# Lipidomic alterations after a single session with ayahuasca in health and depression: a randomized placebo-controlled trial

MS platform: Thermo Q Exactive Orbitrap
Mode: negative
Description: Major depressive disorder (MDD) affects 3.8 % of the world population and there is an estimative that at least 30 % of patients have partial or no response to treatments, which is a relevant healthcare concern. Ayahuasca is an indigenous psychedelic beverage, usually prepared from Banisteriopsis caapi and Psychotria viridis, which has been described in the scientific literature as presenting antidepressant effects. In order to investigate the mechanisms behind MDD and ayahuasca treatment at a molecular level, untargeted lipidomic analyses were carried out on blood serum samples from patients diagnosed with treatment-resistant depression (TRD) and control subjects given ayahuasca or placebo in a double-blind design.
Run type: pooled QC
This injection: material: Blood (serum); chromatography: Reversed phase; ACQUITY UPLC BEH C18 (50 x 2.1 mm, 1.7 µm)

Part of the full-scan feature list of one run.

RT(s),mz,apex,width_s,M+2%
634,334.9928,3.4e5,43,-
634,124.8473,2.2e5,28,-
634,445.2433,2.2e5,6,-
634,156.9984,2.1e5,9,-
634,568.3530,5.1e5,31,-
634,733.5664,4.9e5,11,-
634,291.0076,4.5e5,39,-
634,478.9338,3.8e5,47,-
634,556.8570,3.7e5,12,-
634,707.6559,3.5e5,6,-
634,561.4524,3.4e5,15,-
634,597.2171,3.3e5,19,-
634,242.1763,3.0e5,9,-
634,689.3087,2.9e5,17,-
634,391.3158,2.9e5,4,-
634,338.9136,2.7e5,24,-
634,112.9823,2.7e5,7,-
634,264.1605,2.5e5,10,-
634,254.9064,2.5e5,8,-
635,725.2844,5.0e5,20,-
635,203.9908,4.9e5,25,-
635,472.9173,3.9e5,28,-
635,257.1032,3.6e5,10,-
635,452.4558,2.6e5,6,-
635,465.2635,2.4e5,8,-
636,487.2903,3.2e5,4,-
636,469.3117,3.1e5,18,-
636,545.4574,4.6e5,4,-
636,336.9520,3.7e5,51,-
636,713.3016,3.2e5,11,-
636,378.9849,2.9e5,13,-
636,135.0451,2.6e5,6,-
636,495.3364,2.0e5,11,-
637,750.3042,4.7e5,19,-
637,297.0080,4.1e5,8,-
637,294.8883,3.9e5,24,-
637,328.9590,3.0e5,35,-
638,255.9489,4.3e5,28,-
638,457.9991,3.5e5,41,-
638,675.3470,3.5e5,13,-
638,671.2963,3.3e5,15,-
638,690.5603,2.6e5,23,-
638,243.1602,2.6e5,8,-
638,645.5530,2.6e5,6,-
638,183.0330,2.5e5,11,-
638,595.2758,2.5e5,5,-
638,327.2540,2.5e5,11,-
638,770.3684,2.4e5,7,-
638,941.8047,1.9e5,4,-
639,290.8835,4.4e5,37,-
639,317.1970,2.8e5,10,-
639,187.0976,2.1e5,6,-
639,608.4543,3.8e5,6,-
639,592.9214,3.2e5,29,-
639,228.0453,2.8e5,8,-
640,217.0139,5.1e5,4,-
640,703.6608,4.1e5,8,-
640,196.9942,3.6e5,47,-
640,567.3780,3.4e5,23,-
640,362.9818,2.6e5,8,-
640,569.3551,2.5e5,8,-
640,195.9331,2.5e5,5,-
641,408.8699,4.3e5,41,-
641,302.9991,4.0e5,44,-
641,447.3335,3.6e5,28,-
641,778.6179,3.5e5,7,-
641,209.0043,3.4e5,32,-
641,141.0615,2.7e5,49,-
641,485.3076,4.3e5,22,-
641,900.5947,3.8e5,30,-
641,552.3651,3.4e5,7,-
641,769.3669,3.3e5,24,-
641,437.0260,3.0e5,9,-
641,373.0105,2.7e5,8,-
641,391.3057,2.5e5,4,-
641,572.8229,2.3e5,8,-
642,762.5075,3.7e5,4,-
642,113.0608,3.2e5,12,-
642,287.0445,2.8e5,19,-
642,323.2207,2.6e5,14,-
642,437.2762,2.5e5,20,-
643,483.2635,4.7e5,37,-
643,874.3041,4.4e5,19,-
643,418.9677,4.1e5,51,-
643,549.5251,3.8e5,30,-
643,510.9184,3.3e5,46,-
643,813.3358,3.2e5,10,-
643,440.9497,2.3e5,13,-
643,227.1653,2.3e5,5,-
643,838.3277,4.9e5,23,-
643,141.0110,4.9e5,13,-
643,705.6761,4.8e5,10,-
643,353.9292,3.8e5,27,-
643,612.3670,3.6e5,22,-
643,318.0366,3.4e5,15,-
643,328.8846,2.9e5,5,-
643,216.9176,2.6e5,32,-
643,801.3009,2.5e5,15,-
644,464.0157,3.6e5,82,-
644,416.9415,3.4e5,26,-
644,202.9969,2.8e5,13,-
645,241.1447,3.1e5,19,-
645,203.0295,3.1e5,8,-
645,445.2436,2.7e5,8,-
645,459.3275,3.6e5,48,-
645,500.9165,3.5e5,20,-
646,651.5210,3.5e5,4,-
646,706.6795,3.0e5,9,-
646,140.9721,2.5e5,35,-
646,301.0777,2.3e5,11,-
646,469.3114,2.0e5,9,-
647,677.5358,4.8e5,5,-
647,412.9504,4.0e5,47,-
647,749.7029,3.4e5,11,-
647,487.2902,2.7e5,16,-
647,203.9999,2.2e5,4,-
647,733.5672,2.0e5,6,-
648,234.9757,3.3e5,8,-
648,759.3488,2.3e5,8,-
648,813.3358,2.2e5,4,-
648,875.3016,4.6e5,20,-
648,289.1658,4.4e5,106,-
648,605.4624,4.0e5,11,-
648,186.1136,3.3e5,16,-
648,257.0520,3.2e5,21,-
648,378.9850,3.1e5,16,-
648,252.9788,2.6e5,24,-
648,841.5812,2.5e5,4,-
648,512.8556,2.2e5,6,-
649,517.3004,3.3e5,15,-
650,306.0266,3.0e5,36,-
650,345.2280,2.8e5,6,-
650,483.0016,2.7e5,7,-
650,492.9621,4.8e5,44,-
650,416.9759,4.4e5,37,-
650,359.2076,3.2e5,16,-
650,621.0018,2.9e5,7,-
650,172.1424,2.7e5,9,-
650,401.9993,2.5e5,9,-
650,411.3482,2.2e5,5,-
651,627.5205,4.4e5,5,-
651,203.9826,4.1e5,71,-
651,243.1602,2.9e5,15,-
651,745.7079,2.9e5,8,-
652,623.5731,4.8e5,5,-
652,494.5026,3.5e5,9,-
652,626.5474,3.0e5,3,-
652,183.0330,2.9e5,13,-
652,375.2389,2.8e5,12,-
652,803.7500,2.8e5,8,-
652,323.2206,2.6e5,7,-
652,211.1341,2.3e5,9,-
652,314.9157,1.8e5,4,-
653,509.3590,3.6e5,7,-
653,285.0263,3.1e5,42,-
653,328.9590,2.9e5,12,-
653,459.2608,3.5e5,8,-
653,285.2074,2.8e5,11,-
653,328.8847,2.7e5,10,-
653,287.1138,2.6e5,13,-
653,496.8901,2.5e5,9,-
653,216.9889,2.3e5,7,-
653,598.9382,2.2e5,3,-
654,549.3648,4.2e5,21,-
654,228.0453,3.0e5,11,-
654,341.2334,2.5e5,8,-
654,285.2709,2.5e5,13,-
654,280.9794,2.5e5,6,-
654,325.2387,2.3e5,4,-
655,747.7232,4.3e5,12,-
655,419.2399,2.4e5,4,-
655,375.1663,3.0e5,19,-
655,216.0045,2.9e5,6,-
656,791.7497,3.3e5,6,-
656,255.1240,2.2e5,11,-
657,529.4629,4.4e5,5,-
657,298.2470,2.8e5,7,-
657,491.2473,2.6e5,9,-
657,213.0155,2.6e5,9,-
658,508.5182,4.9e5,9,-
658,363.2028,3.5e5,12,-
658,350.9478,3.2e5,48,-
658,561.3265,3.1e5,5,-
658,333.1920,2.6e5,9,-
658,645.5522,2.5e5,6,-
658,173.0042,2.2e5,10,-
658,634.6224,2.1e5,4,-
659,469.0294,3.5e5,31,-
659,787.7551,3.1e5,4,-
659,198.9758,2.5e5,7,-
659,484.3127,2.3e5,4,-
659,401.1817,2.1e5,9,-
659,135.0452,2.1e5,10,-
660,217.0140,5.0e5,5,-
660,531.2844,4.8e5,54,-
660,952.8281,4.1e5,4,-
660,759.4034,4.1e5,19,-
660,395.3893,3.7e5,11,-
660,831.5883,3.4e5,8,-
660,209.9690,3.0e5,16,-
660,689.6813,2.9e5,10,-
660,429.2494,2.7e5,6,-
660,521.5304,2.6e5,6,-
660,845.7966,2.7e5,5,-
660,224.0234,2.6e5,9,-
660,192.1395,2.4e5,6,-
661,746.5128,3.2e5,4,-
661,621.0017,3.0e5,7,-
661,225.1131,3.0e5,11,-
662,280.9789,3.1e5,12,-
663,229.1444,2.9e5,9,-
663,379.1980,2.0e5,6,-
663,789.7701,4.6e5,9,-
663,879.5302,3.4e5,11,-
663,351.2519,2.9e5,10,-
663,373.2231,2.8e5,8,-
663,227.1653,2.6e5,5,-
663,445.2080,1.9e5,7,-
664,202.0294,3.9e5,9,-
664,355.0109,2.5e5,11,-
665,889.5124,3.2e5,13,-
665,489.2710,2.7e5,9,-
665,853.5331,2.7e5,14,-
665,257.0519,2.6e5,16,-
665,215.1289,2.6e5,15,-
665,457.2812,2.1e5,4,-
665,931.5138,2.0e5,6,-
665,327.1906,2.7e5,5,-
665,591.5725,2.7e5,6,-
665,301.0778,2.6e5,7,-
666,731.7282,2.7e5,7,-
666,144.1110,2.7e5,7,-
667,603.2516,3.4e5,13,-
667,226.1451,2.5e5,12,-
667,140.9724,2.1e5,8,-
667,276.9587,3.6e5,38,-
667,341.2331,2.7e5,8,-
667,440.9490,2.5e5,6,-
667,1043.5281,2.5e5,6,-
667,837.5585,2.4e5,5,-
667,269.1397,2.3e5,6,-
668,853.5403,3.7e5,8,-
668,151.0400,3.3e5,17,-
668,389.2183,3.2e5,16,-
668,900.5945,2.9e5,6,-
668,1066.5486,2.9e5,8,-
668,361.2235,2.7e5,14,-
668,155.1077,2.7e5,6,-
668,953.5547,2.5e5,5,-
668,377.9668,2.2e5,6,-
669,831.8169,3.6e5,7,-
669,890.5147,3.5e5,8,-
669,285.1709,2.5e5,7,-
670,1057.5797,3.1e5,11,-
670,951.5640,3.1e5,9,-
670,495.2249,2.7e5,4,-
670,264.1607,2.1e5,8,-
670,284.0303,2.7e5,9,-
670,399.2387,2.4e5,13,-
670,385.1878,2.3e5,6,-
671,919.5694,4.3e5,13,-
671,224.0234,3.0e5,6,-
672,1006.5826,4.4e5,14,-
672,747.5824,4.4e5,16,-
672,141.0111,4.3e5,51,-
672,702.5969,4.2e5,15,-
672,603.2517,3.9e5,6,-
672,297.0081,3.8e5,44,-
672,670.5741,3.4e5,7,-
672,516.9350,2.5e5,9,-
672,213.0156,2.3e5,6,-
672,428.5810,2.3e5,11,-
672,227.0924,2.2e5,7,-
672,350.9477,4.5e5,15,-
672,234.9757,3.3e5,43,-
672,1063.5731,2.4e5,5,-
672,300.0806,2.2e5,8,-
673,1003.6074,4.8e5,12,-
673,881.6219,4.3e5,13,-
673,447.2711,3.4e5,18,-
673,1112.5699,3.1e5,10,-
673,988.5687,3.0e5,5,-
673,949.5694,2.6e5,5,-
674,1007.5851,4.5e5,13,-
674,925.5772,4.3e5,13,-
674,800.5559,4.0e5,19,-
674,989.5734,3.7e5,5,-
674,479.4836,3.5e5,18,-
674,416.9761,3.4e5,9,-
674,1076.5939,3.2e5,10,-
674,125.0431,2.7e5,14,-
675,578.5964,3.8e5,8,-
675,362.9818,3.6e5,91,-
675,465.9867,2.7e5,4,-
675,150.0017,2.3e5,6,-
675,469.0293,3.6e5,40,-
675,748.5839,2.9e5,9,-
675,1000.8658,2.7e5,9,-
675,271.1915,2.7e5,9,-
676,216.9944,3.8e5,27,-
676,764.5990,3.6e5,14,-
676,228.0452,2.9e5,9,-
676,321.1553,2.1e5,7,-
677,775.6868,4.8e5,14,-
677,217.0139,4.1e5,4,-
677,756.5682,3.7e5,11,-
677,206.9944,3.5e5,96,-
677,367.3581,3.4e5,4,-
677,203.0297,2.6e5,6,-
677,1077.5920,2.5e5,6,-
678,717.5898,5.0e5,21,-
678,1075.5921,3.9e5,10,-
678,835.6150,3.2e5,4,-
678,285.0262,2.4e5,13,-
678,253.1429,2.4e5,4,-
679,963.5512,4.4e5,14,-
679,280.9788,3.5e5,38,-
679,859.6172,2.7e5,7,-
679,401.1814,2.4e5,8,-
679,200.1738,2.3e5,4,-
680,722.5133,5.0e5,11,-
680,999.8635,3.8e5,13,-
680,748.5289,3.7e5,15,-
680,319.1763,2.5e5,6,-
680,355.0106,2.5e5,5,-
680,285.1711,2.4e5,4,-
681,782.5918,4.6e5,16,-
681,931.6067,3.9e5,18,-
681,419.2399,3.3e5,16,-
681,619.2999,3.1e5,14,-
681,1007.6324,2.7e5,4,-
681,445.2080,2.5e5,6,-
682,801.5518,3.5e5,9,-
682,977.9210,3.4e5,18,-
682,971.8317,3.2e5,6,-
682,397.3324,2.9e5,5,-
682,383.1435,2.9e5,6,-
682,477.3065,2.6e5,5,-
682,192.1395,2.5e5,9,-
682,306.0266,3.3e5,17,-
682,343.1396,2.7e5,4,-
682,419.2654,2.6e5,6,-
682,592.2808,2.6e5,16,-
682,202.9968,2.5e5,16,-
682,203.9999,2.4e5,13,-
683,535.5458,3.1e5,14,-
683,886.9032,2.6e5,8,-
683,485.3087,2.5e5,6,-
684,276.9587,3.6e5,36,-
684,483.1732,2.3e5,15,-
685,509.3591,2.7e5,7,-
685,521.5302,3.9e5,21,-
685,377.9666,3.1e5,10,-
685,495.2245,2.5e5,18,-
685,150.0019,2.4e5,11,-
685,457.2810,2.1e5,6,-
686,447.2710,4.4e5,44,-
686,141.0224,3.3e5,5,-
686,182.9886,2.5e5,5,-
686,199.0528,2.4e5,6,-
686,356.9750,2.2e5,5,-
686,379.1978,2.1e5,3,-
687,266.1514,2.8e5,24,-
687,125.0971,2.8e5,17,-
687,300.0807,2.3e5,5,-
687,208.0155,1.7e5,4,-
687,885.9008,3.7e5,8,-
687,689.5578,2.1e5,7,-
688,283.1186,2.5e5,9,-
688,533.2965,2.3e5,14,-
689,256.2002,2.6e5,6,-
689,187.0098,2.5e5,25,-
689,255.1602,2.0e5,6,-
689,214.1531,3.2e5,6,-
689,385.2595,2.7e5,12,-
689,229.1809,2.7e5,12,-
689,405.2129,2.7e5,21,-
689,563.5771,2.6e5,7,-
689,501.3067,2.5e5,13,-
689,355.2854,2.3e5,11,-
689,245.1394,2.1e5,6,-
689,574.9651,1.9e5,9,-
689,358.9459,1.9e5,5,-
690,489.1912,3.7e5,36,-
690,383.1435,2.9e5,9,-
690,519.1490,2.2e5,11,-
690,369.1914,2.1e5,9,-
690,668.6022,1.9e5,5,-
690,306.0268,1.9e5,4,-
691,367.1528,3.0e5,11,-
691,927.9475,3.0e5,5,-
691,478.2292,2.0e5,5,-
692,475.1746,2.8e5,18,-
692,253.1075,2.3e5,7,-
692,549.5613,3.9e5,15,-
693,485.3080,2.9e5,11,-
693,297.0080,1.8e5,4,-
694,847.6526,4.0e5,23,-
694,283.2280,2.8e5,10,-
694,687.3635,2.5e5,9,-
